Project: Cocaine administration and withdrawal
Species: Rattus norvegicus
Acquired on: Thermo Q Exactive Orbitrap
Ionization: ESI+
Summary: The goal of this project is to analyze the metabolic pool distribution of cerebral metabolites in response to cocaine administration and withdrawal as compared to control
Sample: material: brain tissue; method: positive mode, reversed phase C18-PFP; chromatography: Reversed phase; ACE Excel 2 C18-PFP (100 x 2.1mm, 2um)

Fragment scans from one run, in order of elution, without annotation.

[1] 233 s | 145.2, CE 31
85.1 999
86.2 61
99.1 30
103.2 50
126.5 32
127.2 463

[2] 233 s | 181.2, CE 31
132.3 48
133.2 603
134.1 999
135.1 245
149.0 146
161.0 27
162.0 40
163.1 42

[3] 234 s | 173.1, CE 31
109.2 51
137.1 22
141.1 999
154.2 680
155.1 158

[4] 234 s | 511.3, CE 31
221.1 77
229.6 124
251.5 144
273.7 145
295.4 97
317.5 54
458.8 118
480.8 106
493.6 65
494.3 999

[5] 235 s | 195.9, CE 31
135.2 29
137.1 33
149.1 32
150.1 162
154.2 58
163.2 402
164.0 999
177.1 102
178.0 84
179.1 34

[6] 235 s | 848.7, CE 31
532.1 287
631.0 112
785.6 71
786.5 141
791.7 346
792.9 538
793.6 434
796.1 243
797.4 999
798.2 249

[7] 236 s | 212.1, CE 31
149.1 450
151.1 169
166.1 256
177.1 212
179.0 179
183.0 216
184.0 158
193.1 999
194.0 960
195.1 421

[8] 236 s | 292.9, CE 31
231.0 236
246.1 318
248.1 221
249.0 267
260.0 205
264.1 207
265.1 307
274.1 553
275.2 999
276.0 531

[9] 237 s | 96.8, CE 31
55.1 598
67.1 120
68.4 251
69.2 891
79.2 999

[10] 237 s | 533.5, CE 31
221.1 95
229.6 134
251.6 207
273.6 186
295.6 145
317.5 68
481.0 129
502.8 181
516.3 999
524.7 110

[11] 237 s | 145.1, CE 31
85.1 999
86.1 65
99.1 36
103.1 53
127.0 504

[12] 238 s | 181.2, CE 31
132.3 41
133.2 590
134.1 999
135.1 265
136.2 22
149.0 147
161.0 20
162.0 34
163.1 52
